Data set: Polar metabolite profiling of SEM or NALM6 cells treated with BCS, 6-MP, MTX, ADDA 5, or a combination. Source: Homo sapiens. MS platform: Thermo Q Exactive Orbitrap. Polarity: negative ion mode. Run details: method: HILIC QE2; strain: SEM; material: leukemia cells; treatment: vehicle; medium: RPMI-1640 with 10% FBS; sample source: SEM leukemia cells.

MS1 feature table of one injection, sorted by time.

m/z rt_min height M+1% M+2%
95.980 18.56 1.5e5 - -
122.964 18.59 2.7e5 - -
137.037 18.59 1.6e5 - -
162.954 18.61 6.4e5 - -
124.003 18.61 2.0e5 - -
803.073 18.61 1.5e5 - -
162.951 18.64 2.9e5 - -
383.889 18.64 2.7e5 - -
188.931 18.64 2.3e5 - -
79.865 18.64 1.9e5 - -
167.962 18.64 1.8e5 - -
246.898 18.66 1.3e6 - -
352.863 18.66 1.0e6 - -
873.382 18.66 3.9e5 - -
182.924 18.66 3.8e5 - -
162.905 18.66 3.4e5 - -
228.840 18.66 2.9e5 - -
122.974 18.66 2.8e5 - -
229.026 18.66 2.0e5 - -
103.413 18.66 1.9e5 - -
293.920 18.66 1.6e5 - -
122.933 18.66 1.5e5 - -
347.907 18.66 1.5e5 - -
399.884 18.66 1.3e5 - -
449.861 18.68 2.7e5 - -
230.936 18.68 1.4e6 - -
180.927 18.68 1.2e6 - -
970.687 18.68 9.7e5 - -
269.928 18.68 8.4e5 - -
228.923 18.68 6.6e5 - -
522.863 18.68 5.5e5 - -
220.919 18.68 4.5e5 - -
402.884 18.68 3.7e5 - -
489.853 18.68 3.1e5 - -
468.856 18.68 3.1e5 - -
400.847 18.68 2.7e5 - -
150.964 18.68 1.9e5 - -
369.386 18.68 1.8e5 - -
838.396 18.68 1.8e5 - -
99.006 18.68 1.7e5 - -
294.881 18.68 1.5e5 - -
648.120 18.68 1.5e5 - -
334.732 18.68 1.5e5 - -
400.651 18.68 1.3e5 - -
580.313 18.70 3.6e5 - -
440.829 18.70 1.6e5 - -
348.388 18.71 1.9e6 6 -
163.965 18.71 1.3e6 - -
336.901 18.71 1.3e6 - -
897.708 18.71 1.1e6 - -
270.929 18.71 7.6e5 - -
228.920 18.71 6.8e5 - -
295.405 18.71 6.0e5 - -
789.407 18.71 5.7e5 - -
633.297 18.71 5.0e5 74 -
248.895 18.71 4.2e5 - -
548.829 18.71 4.1e5 - -
244.963 18.71 3.7e5 - -
898.209 18.71 3.3e5 - -
696.773 18.71 3.2e5 - -
222.916 18.71 1.8e5 - -
123.005 18.71 1.7e5 - -
91.638 18.71 1.7e5 - -
70.312 18.71 1.4e5 - -
76.200 18.71 1.4e5 - -
600.817 18.71 1.3e5 - -
392.855 18.73 7.6e5 - -
686.280 18.73 5.9e5 - -
362.891 18.73 5.6e5 - -
666.783 18.73 4.0e5 - -
394.852 18.73 2.7e5 - -
692.785 18.73 2.6e5 - -
454.352 18.73 2.0e5 39 -
652.791 18.73 2.2e6 - -
453.850 18.73 2.0e6 4 -
877.712 18.73 1.4e6 - -
277.925 18.73 1.3e6 - -
286.891 18.73 1.3e6 - -
526.828 18.73 1.2e6 9 -
507.836 18.73 1.1e6 44 -
309.951 18.73 9.5e5 - -
184.969 18.73 8.2e5 - -
560.317 18.73 7.1e5 45 -
296.919 18.73 6.2e5 - -
802.740 18.73 6.1e5 - -
719.265 18.73 5.7e5 120 -
983.677 18.73 5.0e5 - -
683.443 18.73 4.9e5 - -
754.086 18.73 4.8e5 - -
288.888 18.73 4.8e5 - -
458.827 18.73 4.7e5 - -
792.745 18.73 3.6e5 - -
931.194 18.73 2.6e5 - -
315.402 18.73 2.6e5 - -
759.763 18.73 2.4e5 - -
641.778 18.73 2.1e5 - -
124.003 18.73 2.1e5 - -
243.979 18.73 2.1e5 - -
527.331 18.73 1.7e5 66 -
564.793 18.73 1.6e5 - -
257.981 18.73 1.6e5 - -
387.879 18.73 1.5e5 - -
579.812 18.75 2.3e6 12 -
312.914 18.75 1.9e6 - -
368.384 18.75 1.8e6 - -
269.958 18.75 1.4e6 - -
230.948 18.75 1.8e5 - -
620.814 18.75 1.5e5 - -
206.951 18.76 2.0e6 - -
310.935 18.76 2.0e6 5 -
376.907 18.76 1.6e6 - -
164.965 18.76 1.2e6 - -
908.710 18.76 1.0e6 - -
864.723 18.76 9.0e5 - -
480.853 18.76 8.9e5 - -
666.282 18.76 6.5e5 - -
164.979 18.76 6.1e5 - -
123.972 18.76 5.5e5 - -
613.301 18.76 5.0e5 - -
739.261 18.76 4.6e5 - -
272.922 18.76 4.3e5 - -
686.780 18.76 4.1e5 - -
484.851 18.76 2.8e5 - -
498.819 18.76 2.6e5 - -
895.373 18.76 2.6e5 - -
122.973 18.76 2.5e5 - -
225.969 18.76 2.5e5 - -
118.943 18.76 2.3e5 - -
268.912 18.76 2.0e5 - -
401.083 18.76 1.7e5 - -
726.779 18.76 1.7e5 - -
242.946 18.76 1.6e5 - -
100.219 18.76 1.5e5 - -
70.313 18.76 1.4e5 - -
401.370 18.78 1.7e6 - -
482.871 18.78 9.0e5 - -
653.797 18.78 2.6e5 - -
791.743 18.78 2.2e6 - -
416.900 18.78 1.4e6 - -
256.927 18.78 7.9e5 - -
343.897 18.78 7.8e5 - -
228.944 18.78 7.3e5 - -
237.933 18.78 5.8e5 - -
772.248 18.78 4.5e5 89 -
792.245 18.78 4.1e5 - -
825.230 18.78 3.8e5 - -
134.975 18.78 2.0e5 - -
182.990 18.78 1.5e5 - -
442.865 18.80 7.7e5 - -
614.803 18.80 5.1e5 8 -
844.726 18.80 1.6e6 15 -
758.758 18.80 1.5e6 - -
348.888 18.80 1.2e6 - -
368.885 18.80 1.2e6 - -
144.977 18.80 8.2e5 - -
162.954 18.80 8.0e5 - -
190.956 18.80 7.1e5 - -
838.061 18.80 6.4e5 - -
767.417 18.80 4.4e5 - -
294.886 18.80 4.3e5 - -
91.639 18.80 4.0e5 - -
124.973 18.80 3.8e5 - -
354.860 18.80 3.6e5 - -
860.385 18.80 2.5e5 - -
377.910 18.80 1.6e5 - -
347.864 18.80 1.4e5 - -
420.864 18.82 2.1e5 - -
673.798 18.82 1.6e5 - -
82.975 18.83 1.1e6 - -
203.987 18.83 9.4e5 - -
171.962 18.83 8.6e5 - -
162.967 18.83 6.9e5 - -
950.691 18.83 5.5e5 - -
185.977 18.83 4.4e5 - -
860.051 18.83 4.3e5 - -
162.906 18.83 3.9e5 - -
211.954 18.83 3.4e5 - -
82.973 18.83 2.6e5 - -
156.956 18.83 2.3e5 - -
246.943 18.83 2.2e5 - -
124.003 18.83 1.9e5 - -
146.988 18.83 1.7e5 - -
567.832 18.83 1.7e5 - -
574.821 18.83 1.4e5 - -
588.836 18.85 2.8e5 - -
80.012 18.85 1.5e6 - -
932.698 18.85 3.3e5 - -
878.213 18.85 3.0e5 97 -
845.228 18.85 2.9e5 80 -
268.939 18.85 2.5e5 - -
654.793 18.85 2.4e5 - -
165.974 18.85 1.9e5 - -
460.823 18.85 1.8e5 - -
271.946 18.85 1.7e5 - -
400.659 18.85 1.6e5 - -
402.372 18.85 1.4e5 - -
73.978 18.85 1.4e5 - -
334.735 18.85 1.4e5 - -
294.771 18.85 1.3e5 - -
294.921 18.87 3.9e5 - -
